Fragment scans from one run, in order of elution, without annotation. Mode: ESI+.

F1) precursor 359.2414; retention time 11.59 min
| m/z | rel. int. |
|---|---|
| 185.123 | 5 |
| 191.000 | 7 |
| 193.016 | 8 |
| 200.118 | 11 |
| 219.107 | 11 |
| 220.018 | 14 |
| 225.009 | 10 |
| 275.123 | 10 |
| 275.956 | 15 |
| 359.238 | 100 |

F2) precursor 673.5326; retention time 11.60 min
| m/z | rel. int. |
|---|---|
| 146.984 | 25 |
| 176.995 | 29 |
| 276.888 | 24 |
| 351.006 | 30 |
| 361.950 | 17 |
| 384.132 | 32 |
| 543.969 | 24 |
| 561.394 | 22 |
| 566.956 | 19 |
| 567.199 | 23 |
| 585.528 | 20 |
| 606.215 | 22 |
| 607.015 | 12 |
| 607.265 | 28 |
| 669.935 | 28 |
| 670.443 | 21 |
| 670.931 | 24 |
| 671.431 | 17 |
| 671.479 | 25 |
| 673.535 | 100 |

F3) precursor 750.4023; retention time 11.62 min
| m/z | rel. int. |
|---|---|
| 115.964 | 3 |
| 161.023 | 3 |
| 164.009 | 7 |
| 176.019 | 3 |
| 234.155 | 3 |
| 380.309 | 2 |
| 421.178 | 2 |
| 464.389 | 3 |
| 487.001 | 2 |
| 496.258 | 3 |
| 597.220 | 3 |
| 644.374 | 4 |
| 653.321 | 3 |
| 693.357 | 3 |
| 707.109 | 2 |
| 709.379 | 100 |
| 709.659 | 3 |
| 709.721 | 2 |
| 710.314 | 3 |
| 710.381 | 56 |
| 710.437 | 5 |
| 711.064 | 3 |
| 711.278 | 2 |
| 711.379 | 29 |
| 712.377 | 10 |
| 713.469 | 2 |
| 715.265 | 2 |
| 748.499 | 2 |
| 748.581 | 3 |

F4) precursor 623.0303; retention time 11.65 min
| m/z | rel. int. |
|---|---|
| 110.072 | 15 |
| 117.958 | 9 |
| 146.969 | 12 |
| 147.005 | 11 |
| 219.001 | 8 |
| 225.928 | 9 |
| 269.935 | 10 |
| 287.955 | 8 |
| 331.953 | 19 |
| 333.954 | 18 |
| 341.352 | 8 |
| 351.950 | 8 |
| 353.957 | 9 |
| 388.127 | 8 |
| 392.936 | 10 |
| 393.960 | 19 |
| 395.958 | 14 |
| 413.977 | 19 |
| 415.972 | 8 |
| 455.978 | 8 |
| 457.988 | 13 |
| 460.808 | 10 |
| 474.287 | 8 |
| 475.996 | 43 |
| 477.984 | 28 |
| 493.998 | 11 |
| 539.870 | 10 |
| 540.003 | 91 |
| 541.005 | 9 |
| 546.241 | 9 |
| 558.019 | 53 |
| 566.902 | 8 |
| 579.266 | 10 |
| 580.984 | 10 |
| 613.351 | 11 |
| 623.034 | 100 |

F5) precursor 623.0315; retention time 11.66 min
| m/z | rel. int. |
|---|---|
| 174.978 | 9 |
| 182.980 | 14 |
| 190.968 | 15 |
| 209.984 | 9 |
| 233.080 | 8 |
| 236.119 | 7 |
| 247.995 | 9 |
| 267.903 | 10 |
| 268.989 | 9 |
| 292.005 | 15 |
| 311.945 | 10 |
| 331.950 | 14 |
| 333.944 | 9 |
| 333.972 | 10 |
| 352.952 | 12 |
| 353.944 | 9 |
| 370.939 | 8 |
| 391.966 | 15 |
| 393.973 | 16 |
| 395.936 | 8 |
| 413.977 | 15 |
| 416.963 | 9 |
| 417.970 | 8 |
| 437.213 | 9 |
| 455.983 | 20 |
| 460.859 | 11 |
| 475.993 | 20 |
| 477.983 | 18 |
| 540.002 | 65 |
| 540.153 | 8 |
| 540.998 | 16 |
| 553.883 | 9 |
| 555.057 | 10 |
| 558.019 | 16 |
| 559.036 | 10 |
| 623.036 | 100 |

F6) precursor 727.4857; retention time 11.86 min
| m/z | rel. int. |
|---|---|
| 145.998 | 54 |
| 158.984 | 67 |
| 198.975 | 49 |
| 211.027 | 48 |
| 295.077 | 36 |
| 311.291 | 39 |
| 329.233 | 30 |
| 337.090 | 56 |
| 347.906 | 41 |
| 355.126 | 87 |
| 392.012 | 53 |
| 411.019 | 46 |
| 473.008 | 55 |
| 527.011 | 38 |
| 563.477 | 27 |
| 585.480 | 51 |
| 585.602 | 57 |
| 586.510 | 29 |
| 588.402 | 41 |
| 590.997 | 49 |
| 604.541 | 28 |
| 622.968 | 41 |
| 635.708 | 50 |
| 644.953 | 42 |
| 658.533 | 46 |
| 682.026 | 39 |
| 683.455 | 30 |
| 685.372 | 38 |
| 685.434 | 74 |
| 686.433 | 76 |
| 687.435 | 44 |
| 689.009 | 39 |
| 724.677 | 53 |
| 725.182 | 100 |
| 725.515 | 59 |
| 725.839 | 49 |

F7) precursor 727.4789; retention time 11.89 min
| m/z | rel. int. |
|---|---|
| 164.009 | 20 |
| 184.979 | 6 |
| 195.002 | 9 |
| 260.998 | 10 |
| 268.999 | 5 |
| 329.160 | 5 |
| 331.063 | 4 |
| 363.068 | 10 |
| 383.173 | 9 |
| 454.230 | 5 |
| 498.760 | 9 |
| 526.409 | 5 |
| 541.411 | 4 |
| 564.490 | 6 |
| 580.361 | 6 |
| 585.484 | 7 |
| 588.544 | 7 |
| 589.499 | 6 |
| 589.565 | 6 |
| 612.438 | 6 |
| 630.046 | 5 |
| 641.367 | 6 |
| 659.018 | 7 |
| 661.453 | 8 |
| 685.435 | 25 |
| 685.977 | 6 |
| 689.170 | 5 |
| 704.789 | 9 |
| 723.548 | 4 |
| 724.837 | 15 |
| 725.155 | 8 |
| 725.425 | 3 |
| 725.501 | 10 |
| 725.530 | 11 |
| 725.844 | 19 |
| 727.480 | 100 |

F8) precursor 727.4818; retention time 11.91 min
| m/z | rel. int. |
|---|---|
| 156.988 | 9 |
| 164.008 | 6 |
| 173.052 | 7 |
| 182.065 | 6 |
| 195.010 | 4 |
| 225.217 | 6 |
| 233.118 | 5 |
| 276.146 | 6 |
| 305.978 | 6 |
| 341.185 | 6 |
| 341.957 | 5 |
| 350.077 | 5 |
| 372.224 | 8 |
| 401.035 | 5 |
| 413.024 | 6 |
| 427.063 | 6 |
| 447.243 | 7 |
| 454.298 | 6 |
| 469.204 | 5 |
| 564.515 | 6 |
| 577.132 | 6 |
| 589.045 | 7 |
| 603.670 | 9 |
| 618.175 | 7 |
| 659.458 | 7 |
| 685.430 | 27 |
| 686.434 | 7 |
| 687.413 | 6 |
| 689.998 | 5 |
| 706.028 | 6 |
| 706.157 | 6 |
| 724.386 | 6 |
| 725.164 | 33 |
| 725.404 | 7 |
| 725.502 | 23 |
| 727.479 | 100 |

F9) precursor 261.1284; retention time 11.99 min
| m/z | rel. int. |
|---|---|
| 108.084 | 15 |
| 145.095 | 7 |
| 146.912 | 7 |
| 148.092 | 11 |
| 152.096 | 10 |
| 170.106 | 10 |
| 185.037 | 9 |
| 192.108 | 5 |
| 192.871 | 5 |
| 210.878 | 6 |
| 215.885 | 9 |
| 219.162 | 8 |
| 242.162 | 6 |
| 245.151 | 9 |
| 259.224 | 9 |
| 261.130 | 100 |

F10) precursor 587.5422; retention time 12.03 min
| m/z | rel. int. |
|---|---|
| 182.967 | 11 |
| 184.043 | 13 |
| 217.107 | 8 |
| 238.986 | 14 |
| 292.962 | 11 |
| 294.173 | 9 |
| 314.983 | 8 |
| 347.017 | 8 |
| 357.937 | 14 |
| 384.974 | 10 |
| 423.107 | 6 |
| 463.127 | 9 |
| 482.669 | 12 |
| 523.065 | 8 |
| 523.941 | 5 |
| 545.476 | 6 |
| 558.020 | 9 |
| 585.302 | 11 |
| 587.546 | 100 |

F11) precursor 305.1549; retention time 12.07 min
| m/z | rel. int. |
|---|---|
| 157.090 | 13 |
| 210.958 | 9 |
| 217.880 | 4 |
| 243.917 | 6 |
| 263.205 | 11 |
| 302.292 | 9 |
| 305.156 | 100 |

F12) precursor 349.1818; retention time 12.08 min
| m/z | rel. int. |
|---|---|
| 190.122 | 14 |
| 255.060 | 10 |
| 321.818 | 14 |
| 347.154 | 7 |
| 349.182 | 100 |

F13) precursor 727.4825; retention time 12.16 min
| m/z | rel. int. |
|---|---|
| 120.968 | 20 |
| 123.115 | 15 |
| 146.977 | 15 |
| 164.010 | 47 |
| 167.076 | 13 |
| 195.004 | 11 |
| 195.077 | 12 |
| 204.005 | 12 |
| 251.239 | 11 |
| 318.956 | 15 |
| 327.300 | 9 |
| 343.149 | 11 |
| 356.924 | 10 |
| 371.033 | 11 |
| 376.862 | 11 |
| 433.233 | 13 |
| 445.216 | 10 |
| 456.985 | 14 |
| 494.048 | 9 |
| 497.229 | 11 |
| 542.983 | 10 |
| 563.503 | 31 |
| 564.509 | 16 |
| 585.503 | 17 |
| 587.485 | 11 |
| 589.520 | 30 |
| 590.555 | 11 |
| 626.528 | 10 |
| 683.451 | 16 |
| 684.471 | 11 |
| 686.449 | 13 |
| 711.834 | 15 |
| 725.156 | 11 |
| 725.445 | 11 |
| 725.496 | 14 |
| 727.492 | 100 |

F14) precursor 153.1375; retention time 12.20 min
| m/z | rel. int. |
|---|---|
| 96.085 | 32 |
| 98.024 | 11 |
| 110.071 | 15 |
| 112.097 | 11 |
| 125.104 | 17 |
| 125.118 | 10 |
| 135.092 | 11 |
| 136.086 | 14 |
| 153.136 | 100 |

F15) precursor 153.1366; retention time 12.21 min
| m/z | rel. int. |
|---|---|
| 96.065 | 10 |
| 97.093 | 15 |
| 98.081 | 10 |
| 110.070 | 7 |
| 111.091 | 19 |
| 119.071 | 8 |
| 124.083 | 7 |
| 135.087 | 7 |
| 136.093 | 15 |
| 137.076 | 4 |
| 153.140 | 100 |

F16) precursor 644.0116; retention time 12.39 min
| m/z | rel. int. |
|---|---|
| 110.103 | 10 |
| 125.129 | 6 |
| 140.023 | 9 |
| 171.948 | 6 |
| 210.877 | 7 |
| 215.008 | 8 |
| 216.902 | 8 |
| 219.862 | 6 |
| 231.893 | 6 |
| 240.836 | 16 |
| 247.873 | 6 |
| 252.858 | 14 |
| 260.888 | 6 |
| 272.862 | 9 |
| 310.014 | 10 |
| 327.990 | 7 |
| 336.806 | 8 |
| 340.731 | 6 |
| 346.918 | 7 |
| 348.802 | 6 |
| 384.319 | 16 |
| 393.217 | 9 |
| 434.800 | 6 |
| 439.113 | 9 |
| 441.744 | 6 |
| 443.921 | 7 |
| 467.942 | 9 |
| 509.555 | 10 |
| 544.210 | 6 |
| 574.440 | 7 |
| 584.120 | 9 |
| 595.749 | 6 |
| 608.650 | 8 |
| 636.181 | 6 |
| 636.235 | 7 |
| 644.016 | 100 |

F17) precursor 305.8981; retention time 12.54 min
| m/z | rel. int. |
|---|---|
| 115.978 | 16 |
| 147.026 | 15 |
| 160.858 | 9 |
| 161.859 | 14 |
| 166.866 | 10 |
| 170.863 | 18 |
| 172.861 | 35 |
| 173.866 | 9 |
| 180.887 | 14 |
| 185.991 | 11 |
| 187.858 | 5 |
| 189.876 | 14 |
| 190.871 | 90 |
| 190.896 | 16 |
| 197.883 | 8 |
| 199.870 | 13 |
| 200.863 | 16 |
| 201.864 | 15 |
| 202.883 | 14 |
| 206.886 | 10 |
| 208.885 | 28 |
| 219.876 | 14 |
| 220.882 | 9 |
| 221.923 | 10 |
| 223.894 | 13 |
| 226.891 | 100 |
| 231.869 | 10 |
| 233.920 | 7 |
| 234.884 | 7 |
| 235.867 | 14 |
| 246.860 | 19 |
| 248.900 | 18 |
| 259.837 | 13 |
| 294.775 | 15 |

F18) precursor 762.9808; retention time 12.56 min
| m/z | rel. int. |
|---|---|
| 140.065 | 8 |
| 278.907 | 5 |
| 282.879 | 5 |
| 287.948 | 7 |
| 291.935 | 5 |
| 295.953 | 6 |
| 301.037 | 5 |
| 318.791 | 5 |
| 349.958 | 5 |
| 431.722 | 5 |
| 432.778 | 5 |
| 436.671 | 5 |
| 456.048 | 6 |
| 502.032 | 8 |
| 509.909 | 6 |
| 513.910 | 5 |
| 519.986 | 5 |
| 535.847 | 6 |
| 540.000 | 15 |
| 550.906 | 6 |
| 564.013 | 7 |
| 602.032 | 21 |
| 603.015 | 8 |
| 622.035 | 5 |
| 675.956 | 7 |
| 677.964 | 100 |
| 678.957 | 16 |
| 693.967 | 10 |
| 694.958 | 6 |
| 695.795 | 6 |
| 695.979 | 30 |
| 696.051 | 7 |
| 721.953 | 45 |
| 722.040 | 6 |
| 722.964 | 12 |
| 739.958 | 15 |

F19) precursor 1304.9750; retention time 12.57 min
| m/z | rel. int. |
|---|---|
| 156.889 | 5 |
| 172.839 | 5 |
| 246.875 | 6 |
| 254.884 | 4 |
| 260.862 | 4 |
| 288.946 | 3 |
| 290.879 | 4 |
| 306.897 | 4 |
| 317.948 | 3 |
| 318.794 | 4 |
| 365.930 | 5 |
| 378.874 | 4 |
| 468.742 | 5 |
| 538.727 | 5 |
| 572.323 | 4 |
| 622.016 | 9 |
| 637.737 | 4 |
| 644.869 | 4 |
| 683.951 | 7 |
| 685.943 | 10 |
| 701.962 | 100 |
| 702.958 | 19 |
| 703.429 | 4 |
| 703.964 | 28 |
| 704.959 | 13 |
| 705.966 | 4 |
| 711.961 | 31 |
| 712.961 | 5 |
| 713.959 | 8 |
| 713.994 | 7 |
| 714.954 | 4 |
| 721.945 | 8 |
| 849.783 | 4 |
| 851.919 | 4 |
| 1273.194 | 7 |
| 1304.963 | 30 |

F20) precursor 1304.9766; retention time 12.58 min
| m/z | rel. int. |
|---|---|
| 217.888 | 5 |
| 230.888 | 14 |
| 246.861 | 10 |
| 248.893 | 5 |
| 282.877 | 5 |
| 305.904 | 4 |
| 313.883 | 4 |
| 335.860 | 5 |
| 385.796 | 6 |
| 416.786 | 5 |
| 441.106 | 4 |
| 494.107 | 5 |
| 522.737 | 5 |
| 622.024 | 8 |
| 660.673 | 4 |
| 681.945 | 7 |
| 683.950 | 19 |
| 683.993 | 5 |
| 684.969 | 4 |
| 685.949 | 11 |
| 701.901 | 8 |
| 701.956 | 100 |
| 702.962 | 20 |
| 703.965 | 27 |
| 704.957 | 14 |
| 705.996 | 11 |
| 711.955 | 44 |
| 713.897 | 5 |
| 713.963 | 26 |
| 721.976 | 5 |
| 762.973 | 4 |
| 851.912 | 13 |
| 885.887 | 5 |
| 922.091 | 5 |
| 1120.852 | 5 |
| 1304.985 | 28 |

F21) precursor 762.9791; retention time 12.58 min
| m/z | rel. int. |
|---|---|
| 214.919 | 7 |
| 230.885 | 7 |
| 259.893 | 6 |
| 268.868 | 6 |
| 297.145 | 7 |
| 326.826 | 7 |
| 361.903 | 5 |
| 396.931 | 5 |
| 434.795 | 4 |
| 436.274 | 7 |
| 457.975 | 5 |
| 463.907 | 7 |
| 482.005 | 5 |
| 497.992 | 4 |
| 518.653 | 5 |
| 540.004 | 20 |
| 602.027 | 26 |
| 625.710 | 6 |
| 627.622 | 5 |
| 637.966 | 5 |
| 657.951 | 6 |
| 675.974 | 14 |
| 677.964 | 100 |
| 678.966 | 17 |
| 686.478 | 6 |
| 693.963 | 8 |
| 695.978 | 38 |
| 701.934 | 6 |
| 705.976 | 6 |
| 707.637 | 5 |
| 713.978 | 5 |
| 720.966 | 5 |
| 721.948 | 55 |
| 722.627 | 5 |
| 722.931 | 11 |
| 739.968 | 25 |

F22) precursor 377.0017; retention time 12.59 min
| m/z | rel. int. |
|---|---|
| 115.958 | 100 |
| 131.972 | 18 |
| 174.901 | 15 |
| 175.980 | 12 |
| 185.898 | 15 |
| 186.845 | 19 |
| 190.864 | 16 |
| 192.909 | 28 |
| 193.973 | 16 |
| 202.866 | 11 |
| 210.916 | 11 |
| 218.873 | 13 |
| 224.155 | 12 |
| 227.917 | 11 |
| 246.849 | 13 |
| 256.834 | 17 |
| 265.103 | 11 |
| 277.966 | 18 |
| 278.839 | 14 |
| 279.837 | 15 |
| 280.813 | 19 |
| 286.970 | 13 |
| 294.854 | 18 |
| 296.982 | 24 |
| 308.772 | 20 |
| 311.115 | 11 |
| 314.864 | 15 |
| 315.804 | 12 |
| 316.977 | 15 |
| 332.943 | 12 |
| 333.141 | 11 |
| 334.891 | 14 |
| 336.800 | 14 |
| 347.026 | 12 |
| 353.175 | 14 |
| 373.970 | 28 |

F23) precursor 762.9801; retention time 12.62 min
| m/z | rel. int. |
|---|---|
| 177.981 | 8 |
| 212.913 | 6 |
| 331.822 | 7 |
| 331.959 | 6 |
| 360.857 | 7 |
| 423.884 | 11 |
| 457.967 | 8 |
| 464.713 | 6 |
| 467.888 | 6 |
| 477.989 | 11 |
| 497.913 | 7 |
| 529.180 | 9 |
| 540.014 | 10 |
| 602.019 | 42 |
| 602.060 | 13 |
| 602.345 | 6 |
| 603.030 | 9 |
| 633.935 | 6 |
| 637.957 | 16 |
| 640.730 | 8 |
| 675.929 | 7 |
| 675.964 | 16 |
| 676.969 | 10 |
| 677.960 | 100 |
| 678.093 | 7 |
| 678.964 | 18 |
| 693.961 | 7 |
| 695.977 | 67 |
| 711.969 | 7 |
| 719.953 | 11 |
| 721.949 | 54 |
| 722.955 | 13 |
| 723.954 | 7 |
| 737.964 | 7 |
| 739.963 | 26 |
| 740.954 | 7 |

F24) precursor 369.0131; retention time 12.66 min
| m/z | rel. int. |
|---|---|
| 120.974 | 90 |
| 127.993 | 65 |
| 163.114 | 97 |
| 208.885 | 53 |
| 214.906 | 50 |
| 230.142 | 71 |
| 232.923 | 59 |
| 238.828 | 52 |
| 245.928 | 66 |
| 250.830 | 83 |
| 268.810 | 52 |
| 280.981 | 81 |
| 282.936 | 50 |
| 286.353 | 100 |
| 288.981 | 58 |
| 302.951 | 71 |
| 303.342 | 46 |
| 307.859 | 56 |
| 308.982 | 63 |
| 323.388 | 54 |

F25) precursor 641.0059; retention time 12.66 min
| m/z | rel. int. |
|---|---|
| 177.111 | 34 |
| 200.871 | 37 |
| 230.885 | 61 |
| 231.887 | 48 |
| 232.930 | 32 |
| 244.864 | 30 |
| 309.153 | 42 |
| 331.829 | 27 |
| 339.961 | 22 |
| 367.781 | 36 |
| 405.804 | 16 |
| 413.994 | 43 |
| 417.190 | 37 |
| 446.754 | 55 |
| 471.195 | 24 |
| 504.670 | 18 |
| 505.611 | 16 |
| 506.018 | 46 |
| 512.721 | 44 |
| 526.666 | 16 |
| 539.658 | 43 |
| 539.999 | 44 |
| 542.663 | 22 |
| 547.061 | 17 |
| 552.671 | 34 |
| 558.861 | 36 |
| 567.052 | 33 |
| 602.026 | 100 |
| 603.039 | 54 |

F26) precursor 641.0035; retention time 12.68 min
| m/z | rel. int. |
|---|---|
| 150.937 | 17 |
| 159.971 | 16 |
| 180.894 | 18 |
| 214.020 | 11 |
| 282.903 | 19 |
| 318.796 | 19 |
| 352.816 | 15 |
| 412.946 | 20 |
| 430.759 | 16 |
| 431.732 | 11 |
| 437.826 | 13 |
| 475.985 | 9 |
| 476.716 | 13 |
| 477.985 | 18 |
| 498.663 | 11 |
| 504.656 | 12 |
| 509.739 | 17 |
| 521.626 | 16 |
| 538.006 | 12 |
| 540.020 | 14 |
| 541.653 | 15 |
| 546.704 | 8 |
| 556.708 | 17 |
| 569.267 | 14 |
| 571.106 | 17 |
| 574.175 | 11 |
| 575.381 | 21 |
| 581.964 | 7 |
| 582.041 | 8 |
| 596.730 | 8 |
| 602.020 | 100 |
| 603.039 | 17 |
| 604.832 | 9 |

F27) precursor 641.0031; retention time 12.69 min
| m/z | rel. int. |
|---|---|
| 179.013 | 19 |
| 195.082 | 30 |
| 230.896 | 21 |
| 268.781 | 17 |
| 268.997 | 15 |
| 277.867 | 16 |
| 290.973 | 25 |
| 300.062 | 19 |
| 324.925 | 22 |
| 399.916 | 34 |
| 441.791 | 17 |
| 465.796 | 21 |
| 482.710 | 20 |
| 482.769 | 12 |
| 527.309 | 13 |
| 535.687 | 32 |
| 540.024 | 23 |
| 550.751 | 19 |
| 564.639 | 27 |
| 573.106 | 21 |
| 582.031 | 26 |
| 582.122 | 9 |
| 583.033 | 21 |
| 587.587 | 18 |
| 589.863 | 16 |
| 597.060 | 18 |
| 602.022 | 100 |
| 602.083 | 24 |
| 622.019 | 43 |
| 637.978 | 21 |
| 641.002 | 27 |

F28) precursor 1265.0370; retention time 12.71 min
| m/z | rel. int. |
|---|---|
| 214.896 | 3 |
| 295.916 | 6 |
| 361.795 | 3 |
| 395.842 | 3 |
| 517.673 | 4 |
| 548.860 | 5 |
| 590.602 | 4 |
| 602.017 | 4 |
| 602.719 | 5 |
| 622.023 | 11 |
| 622.530 | 4 |
| 623.023 | 3 |
| 624.027 | 4 |
| 642.832 | 3 |
| 643.026 | 4 |
| 643.910 | 3 |
| 644.014 | 100 |
| 645.016 | 17 |
| 652.650 | 3 |
| 653.708 | 5 |
| 676.479 | 5 |
| 676.692 | 3 |
| 683.570 | 10 |
| 695.995 | 3 |
| 705.962 | 4 |
| 739.971 | 4 |
| 851.942 | 3 |
| 855.841 | 4 |
| 861.727 | 4 |
| 873.916 | 4 |
| 880.802 | 5 |
| 883.433 | 3 |
| 963.257 | 5 |
| 1004.242 | 3 |
| 1124.350 | 3 |
| 1263.343 | 3 |

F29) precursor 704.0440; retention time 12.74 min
| m/z | rel. int. |
|---|---|
| 201.906 | 16 |
| 218.906 | 16 |
| 219.886 | 12 |
| 230.894 | 14 |
| 248.880 | 14 |
| 314.819 | 10 |
| 320.819 | 13 |
| 366.830 | 8 |
| 397.872 | 11 |
| 408.706 | 14 |
| 426.918 | 11 |
| 484.741 | 10 |
| 490.786 | 12 |
| 503.068 | 5 |
| 504.378 | 19 |
| 528.003 | 9 |
| 561.996 | 8 |
| 563.769 | 10 |
| 565.649 | 10 |
| 582.010 | 8 |
| 586.028 | 6 |
| 602.026 | 25 |
| 621.932 | 6 |
| 622.044 | 19 |
| 623.053 | 11 |
| 625.563 | 6 |
| 628.583 | 11 |
| 630.491 | 11 |
| 644.002 | 100 |
| 644.855 | 6 |
| 645.009 | 23 |
| 645.343 | 11 |
| 668.531 | 5 |
| 677.966 | 9 |
| 680.934 | 8 |
| 701.011 | 12 |

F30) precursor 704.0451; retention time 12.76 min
| m/z | rel. int. |
|---|---|
| 250.935 | 13 |
| 273.823 | 13 |
| 308.883 | 12 |
| 383.734 | 17 |
| 387.010 | 15 |
| 451.742 | 7 |
| 457.983 | 11 |
| 514.802 | 12 |
| 552.755 | 8 |
| 554.768 | 11 |
| 558.802 | 9 |
| 566.666 | 9 |
| 574.672 | 19 |
| 575.965 | 9 |
| 579.592 | 11 |
| 582.008 | 11 |
| 596.906 | 23 |
| 602.027 | 25 |
| 608.534 | 11 |
| 622.031 | 30 |
| 623.040 | 13 |
| 623.577 | 10 |
| 630.554 | 6 |
| 644.008 | 100 |
| 647.517 | 11 |
| 675.559 | 12 |
| 678.020 | 10 |

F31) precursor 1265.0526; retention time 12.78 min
| m/z | rel. int. |
|---|---|
| 394.826 | 3 |
| 441.111 | 4 |
| 502.675 | 4 |
| 523.863 | 4 |
| 544.787 | 3 |
| 559.734 | 7 |
| 561.835 | 4 |
| 600.661 | 4 |
| 601.869 | 3 |
| 618.482 | 3 |
| 622.023 | 13 |
| 623.040 | 5 |
| 643.944 | 4 |
| 644.008 | 100 |
| 644.172 | 4 |
| 644.936 | 4 |
| 645.011 | 16 |
| 645.898 | 3 |
| 646.000 | 3 |
| 724.667 | 3 |
| 731.934 | 3 |
| 786.727 | 3 |
| 816.838 | 4 |
| 841.210 | 4 |
| 843.866 | 3 |
| 852.583 | 3 |
| 852.924 | 3 |
| 853.935 | 5 |
| 858.608 | 4 |
| 867.917 | 3 |
| 896.617 | 4 |
| 903.952 | 5 |
| 904.306 | 4 |
| 1045.218 | 5 |
| 1149.394 | 5 |
| 1158.320 | 4 |

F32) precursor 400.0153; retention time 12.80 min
| m/z | rel. int. |
|---|---|
| 115.958 | 100 |
| 116.970 | 16 |
| 117.958 | 10 |
| 125.991 | 8 |
| 126.975 | 11 |
| 131.976 | 8 |
| 133.966 | 36 |
| 210.917 | 6 |
| 226.962 | 6 |
| 229.923 | 16 |
| 245.932 | 10 |
| 247.929 | 19 |
| 269.936 | 13 |
| 270.000 | 6 |
| 277.964 | 17 |
| 289.938 | 7 |
| 290.920 | 10 |
| 296.933 | 7 |
| 308.973 | 7 |
| 311.945 | 16 |
| 329.979 | 7 |
| 331.946 | 9 |
| 332.945 | 8 |
| 333.948 | 8 |
| 351.959 | 6 |
| 353.961 | 6 |
| 373.960 | 6 |
| 375.965 | 11 |
| 376.936 | 6 |
| 395.964 | 11 |
| 397.965 | 14 |

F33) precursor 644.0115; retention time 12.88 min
| m/z | rel. int. |
|---|---|
| 208.920 | 3 |
| 214.915 | 10 |
| 274.935 | 7 |
| 307.925 | 6 |
| 340.821 | 6 |
| 352.023 | 14 |
| 361.723 | 9 |
| 368.968 | 9 |
| 373.966 | 12 |
| 377.229 | 7 |
| 389.718 | 7 |
| 413.910 | 5 |
| 456.044 | 4 |
| 457.661 | 9 |
| 476.976 | 5 |
| 486.828 | 7 |
| 503.007 | 7 |
| 520.004 | 7 |
| 523.003 | 8 |
| 539.018 | 7 |
| 555.955 | 4 |
| 562.016 | 4 |
| 582.016 | 14 |
| 602.024 | 65 |
| 603.062 | 7 |
| 604.023 | 5 |
| 604.978 | 6 |
| 622.033 | 13 |
| 637.992 | 6 |
| 639.964 | 9 |
| 641.004 | 11 |
| 641.972 | 6 |
| 644.011 | 100 |

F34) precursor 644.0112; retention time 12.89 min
| m/z | rel. int. |
|---|---|
| 200.102 | 16 |
| 201.868 | 12 |
| 205.013 | 10 |
| 269.944 | 9 |
| 316.997 | 8 |
| 320.993 | 14 |
| 333.971 | 10 |
| 350.789 | 11 |
| 429.911 | 7 |
| 455.981 | 8 |
| 463.766 | 9 |
| 464.680 | 5 |
| 477.978 | 14 |
| 478.736 | 9 |
| 482.685 | 10 |
| 495.923 | 9 |
| 501.671 | 5 |
| 518.017 | 6 |
| 520.009 | 5 |
| 540.015 | 7 |
| 541.986 | 13 |
| 542.805 | 9 |
| 545.639 | 12 |
| 559.007 | 8 |
| 562.030 | 9 |
| 588.632 | 5 |
| 599.915 | 13 |
| 602.033 | 26 |
| 603.006 | 9 |
| 603.045 | 7 |
| 623.062 | 7 |
| 637.981 | 6 |
| 639.885 | 13 |
| 640.986 | 7 |
| 641.032 | 7 |
| 644.006 | 100 |

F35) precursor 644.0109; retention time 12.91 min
| m/z | rel. int. |
|---|---|
| 103.005 | 8 |
| 158.965 | 9 |
| 247.959 | 9 |
| 291.903 | 4 |
| 300.982 | 16 |
| 319.837 | 4 |
| 392.733 | 7 |
| 396.839 | 8 |
| 398.803 | 8 |
| 429.429 | 7 |
| 445.839 | 10 |
| 469.994 | 6 |
| 472.653 | 4 |
| 474.675 | 8 |
| 485.673 | 4 |
| 493.909 | 6 |
| 506.607 | 11 |
| 535.127 | 5 |
| 538.002 | 4 |
| 539.997 | 7 |
| 540.846 | 7 |
| 561.991 | 6 |
| 563.027 | 5 |
| 563.676 | 7 |
| 572.664 | 6 |
| 582.013 | 6 |
| 582.044 | 6 |
| 583.016 | 6 |
| 602.010 | 22 |
| 603.041 | 11 |
| 603.088 | 12 |
| 619.971 | 4 |
| 622.050 | 17 |
| 637.973 | 4 |
| 639.867 | 6 |
| 644.011 | 100 |

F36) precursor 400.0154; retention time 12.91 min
| m/z | rel. int. |
|---|---|
| 113.960 | 15 |
| 115.958 | 100 |
| 116.969 | 11 |
| 119.992 | 8 |
| 124.005 | 7 |
| 229.918 | 10 |
| 250.939 | 7 |
| 254.922 | 9 |
| 267.943 | 13 |
| 269.934 | 9 |
| 271.938 | 7 |
| 287.968 | 11 |
| 290.934 | 7 |
| 295.977 | 13 |
| 298.971 | 10 |
| 307.979 | 11 |
| 313.941 | 8 |
| 329.970 | 13 |
| 331.949 | 15 |
| 331.987 | 7 |
| 332.937 | 9 |
| 333.952 | 13 |
| 334.929 | 9 |
| 339.001 | 8 |
| 349.956 | 9 |
| 351.967 | 7 |
| 352.941 | 7 |
| 353.968 | 7 |
| 371.981 | 7 |
| 373.957 | 8 |
| 391.979 | 7 |
| 393.976 | 17 |
| 395.975 | 8 |

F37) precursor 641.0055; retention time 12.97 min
| m/z | rel. int. |
|---|---|
| 231.907 | 15 |
| 258.079 | 22 |
| 300.826 | 19 |
| 311.949 | 24 |
| 350.821 | 21 |
| 373.951 | 18 |
| 397.699 | 15 |
| 407.829 | 24 |
| 412.812 | 18 |
| 446.764 | 18 |
| 453.195 | 13 |
| 462.111 | 20 |
| 469.124 | 9 |
| 476.008 | 23 |
| 477.969 | 13 |
| 515.185 | 15 |
| 518.009 | 20 |
| 518.756 | 20 |
| 582.000 | 21 |
| 582.871 | 19 |
| 597.995 | 17 |
| 601.855 | 11 |
| 601.898 | 9 |
| 602.016 | 100 |
| 602.151 | 12 |
| 602.529 | 10 |
| 602.977 | 14 |
| 603.026 | 99 |
| 622.025 | 13 |
| 627.060 | 27 |
| 637.237 | 10 |
| 637.942 | 18 |
| 638.900 | 31 |

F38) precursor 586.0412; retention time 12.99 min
| m/z | rel. int. |
|---|---|
| 229.881 | 10 |
| 231.849 | 4 |
| 232.102 | 4 |
| 253.760 | 15 |
| 276.747 | 13 |
| 308.975 | 19 |
| 331.946 | 8 |
| 357.864 | 8 |
| 369.831 | 9 |
| 391.336 | 8 |
| 558.016 | 100 |
| 559.001 | 8 |
| 560.004 | 10 |
| 586.045 | 31 |

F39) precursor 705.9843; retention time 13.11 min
| m/z | rel. int. |
|---|---|
| 174.986 | 12 |
| 225.773 | 5 |
| 311.942 | 9 |
| 322.881 | 8 |
| 393.954 | 8 |
| 402.770 | 15 |
| 414.858 | 8 |
| 425.143 | 7 |
| 429.853 | 6 |
| 431.711 | 7 |
| 498.859 | 4 |
| 509.893 | 8 |
| 530.709 | 6 |
| 568.731 | 4 |
| 575.917 | 10 |
| 602.013 | 16 |
| 602.084 | 8 |
| 620.864 | 5 |
| 622.033 | 9 |
| 639.962 | 8 |
| 644.008 | 100 |
| 644.999 | 21 |
| 646.028 | 10 |
| 659.939 | 10 |
| 659.983 | 7 |
| 660.954 | 6 |
| 685.948 | 17 |
| 705.978 | 31 |

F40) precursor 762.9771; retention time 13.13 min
| m/z | rel. int. |
|---|---|
| 152.947 | 13 |
| 256.046 | 11 |
| 373.962 | 13 |
| 390.425 | 9 |
| 390.979 | 8 |
| 397.960 | 10 |
| 455.984 | 13 |
| 481.996 | 11 |
| 502.011 | 9 |
| 540.019 | 31 |
| 547.923 | 12 |
| 584.002 | 9 |
| 602.030 | 40 |
| 617.941 | 9 |
| 622.037 | 20 |
| 624.025 | 12 |
| 635.975 | 15 |
| 636.512 | 12 |
| 644.008 | 13 |
| 655.947 | 18 |
| 657.946 | 17 |
| 673.958 | 9 |
| 675.961 | 10 |
| 676.954 | 10 |
| 677.963 | 100 |
| 678.954 | 19 |
| 679.014 | 13 |
| 695.875 | 10 |
| 695.970 | 61 |
| 696.976 | 16 |
| 697.952 | 11 |
| 697.975 | 12 |
| 705.974 | 12 |
| 721.949 | 66 |
| 722.769 | 12 |
| 739.951 | 32 |

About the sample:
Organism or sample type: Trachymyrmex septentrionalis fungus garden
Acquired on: maXis
Extract: DCM:MeOH 2:1
Material: fungus garden
Method: C18 UHPLC, maXis Q-TOF ESI
Project: 20180213 NSF FGA metadata MassIVE
Keywords: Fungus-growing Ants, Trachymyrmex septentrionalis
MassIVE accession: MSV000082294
